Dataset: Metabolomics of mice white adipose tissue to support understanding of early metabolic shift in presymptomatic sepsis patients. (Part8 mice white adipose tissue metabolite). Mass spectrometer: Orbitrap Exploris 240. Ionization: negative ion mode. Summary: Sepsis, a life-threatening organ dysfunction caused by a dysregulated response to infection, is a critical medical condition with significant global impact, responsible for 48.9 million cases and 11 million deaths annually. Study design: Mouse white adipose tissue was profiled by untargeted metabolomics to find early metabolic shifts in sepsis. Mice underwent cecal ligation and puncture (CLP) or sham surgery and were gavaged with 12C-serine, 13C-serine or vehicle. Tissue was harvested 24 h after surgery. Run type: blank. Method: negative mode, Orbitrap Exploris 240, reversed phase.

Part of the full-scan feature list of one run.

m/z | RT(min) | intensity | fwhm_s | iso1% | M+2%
134.875 | 1.03 | 6.1e4 | 4 | - | -
152.978 | 1.03 | 5.5e4 | 7 | - | -
180.862 | 1.03 | 4.0e4 | 4 | - | -
178.865 | 1.03 | 3.2e4 | 4 | - | -
312.855 | 1.03 | 2.6e4 | 4 | - | -
100.905 | 1.03 | 2.5e4 | 7 | - | -
440.815 | 1.03 | 2.5e4 | 4 | - | -
126.881 | 1.04 | 1.1e5 | 11 | - | -
168.836 | 1.04 | 1.0e5 | 5 | - | -
466.817 | 1.04 | 7.6e4 | 5 | 16 | 46
276.896 | 1.04 | 4.0e4 | 4 | - | -
171.904 | 1.08 | 2.8e4 | 58 | - | -
102.934 | 1.11 | 9.9e4 | 20 | - | -
119.907 | 1.11 | 9.2e4 | 5 | - | -
163.897 | 1.11 | 5.4e4 | 4 | - | -
201.071 | 1.12 | 7.9e4 | 4 | - | -
145.941 | 1.12 | 5.8e4 | 33 | - | -
203.074 | 1.12 | 5.3e4 | 6 | - | -
203.087 | 1.12 | 4.4e4 | 4 | - | -
158.847 | 1.13 | 8.7e4 | 4 | - | -
166.833 | 1.13 | 5.0e4 | 3 | - | -
87.009 | 1.13 | 3.1e4 | 4 | - | -
223.849 | 1.13 | 2.6e4 | 4 | - | -
157.863 | 1.14 | 1.1e5 | 7 | - | -
312.739 | 1.14 | 9.0e4 | 4 | - | -
267.848 | 1.14 | 5.3e4 | 9 | - | -
184.856 | 1.14 | 4.2e4 | 6 | - | -
200.851 | 1.14 | 3.5e4 | 7 | - | -
134.895 | 1.14 | 2.9e4 | 19 | - | -
186.853 | 1.14 | 2.8e4 | 4 | - | -
265.851 | 1.15 | 9.3e4 | 4 | - | -
159.860 | 1.15 | 8.0e4 | 4 | - | -
171.879 | 1.15 | 8.0e4 | 8 | - | -
128.878 | 1.15 | 7.3e4 | 15 | - | -
285.853 | 1.15 | 7.0e4 | 7 | - | -
171.820 | 1.15 | 5.6e4 | 4 | - | -
169.823 | 1.15 | 4.6e4 | 2 | - | -
223.840 | 1.15 | 4.2e4 | 6 | - | -
322.768 | 1.15 | 4.1e4 | 6 | - | -
183.848 | 1.15 | 3.7e4 | 7 | - | -
217.851 | 1.15 | 3.3e4 | 3 | - | -
324.764 | 1.15 | 2.7e4 | 6 | - | -
261.815 | 1.17 | 7.2e4 | 4 | - | -
191.867 | 1.17 | 4.8e4 | 11 | - | -
283.856 | 1.18 | 7.0e4 | 6 | - | -
173.876 | 1.18 | 5.6e4 | 8 | - | -
152.905 | 1.19 | 1.0e5 | 4 | - | -
213.917 | 1.19 | 9.6e4 | 2 | - | -
216.889 | 1.19 | 9.0e4 | 3 | - | -
173.863 | 1.19 | 8.8e4 | 3 | - | -
144.873 | 1.19 | 8.5e4 | 3 | - | -
206.861 | 1.19 | 7.9e4 | 2 | - | -
88.933 | 1.19 | 7.6e4 | 3 | - | -
170.903 | 1.19 | 7.3e4 | 2 | - | -
103.920 | 1.19 | 7.2e4 | 4 | - | -
152.892 | 1.19 | 7.0e4 | 2 | - | -
182.919 | 1.19 | 6.8e4 | 3 | - | -
132.923 | 1.19 | 6.8e4 | 3 | - | -
226.909 | 1.19 | 6.2e4 | 3 | - | -
162.933 | 1.19 | 6.0e4 | 4 | - | -
196.926 | 1.19 | 5.5e4 | 3 | - | -
226.824 | 1.19 | 5.1e4 | 4 | - | -
326.847 | 1.19 | 5.1e4 | 3 | - | -
96.960 | 1.19 | 4.8e4 | 23 | - | -
195.855 | 1.19 | 4.5e4 | 3 | - | -
233.878 | 1.19 | 3.7e4 | 5 | - | -
332.854 | 1.19 | 3.7e4 | 2 | - | -
250.921 | 1.19 | 3.4e4 | 3 | - | -
246.864 | 1.19 | 3.2e4 | 3 | - | -
154.902 | 1.19 | 3.2e4 | 3 | - | -
199.850 | 1.19 | 3.2e4 | 3 | - | -
99.926 | 1.19 | 3.1e4 | 4 | - | -
118.944 | 1.19 | 2.8e4 | 3 | - | -
328.842 | 1.19 | 2.6e4 | 2 | - | -
120.899 | 1.19 | 2.6e4 | 4 | - | -
159.887 | 1.20 | 1.0e5 | 4 | - | -
141.868 | 1.20 | 1.0e5 | 7 | - | -
153.900 | 1.20 | 8.8e4 | 5 | - | -
215.926 | 1.20 | 8.4e4 | 4 | - | -
207.919 | 1.20 | 8.0e4 | 4 | - | -
161.884 | 1.20 | 7.2e4 | 4 | - | -
178.916 | 1.20 | 6.8e4 | 3 | - | -
188.895 | 1.20 | 6.6e4 | 3 | - | -
324.846 | 1.20 | 6.1e4 | 4 | - | -
197.852 | 1.20 | 5.7e4 | 3 | - | -
146.966 | 1.20 | 5.7e4 | 3 | - | -
163.929 | 1.20 | 5.6e4 | 4 | - | -
240.902 | 1.20 | 5.4e4 | 4 | - | -
143.865 | 1.20 | 4.9e4 | 10 | - | -
199.887 | 1.20 | 4.4e4 | 4 | - | -
212.884 | 1.20 | 4.3e4 | 4 | - | -
180.931 | 1.20 | 3.5e4 | 4 | - | -
482.777 | 1.20 | 3.1e4 | 3 | - | -
256.893 | 1.20 | 2.9e4 | 3 | - | -
361.857 | 1.20 | 2.7e4 | 5 | - | -
528.783 | 1.20 | 2.7e4 | 4 | - | -
159.879 | 1.20 | 2.5e4 | 4 | - | -
365.849 | 1.20 | 2.5e4 | 4 | - | -
191.855 | 1.20 | 2.5e4 | 3 | - | -
222.985 | 1.23 | 9.8e4 | 5 | - | -
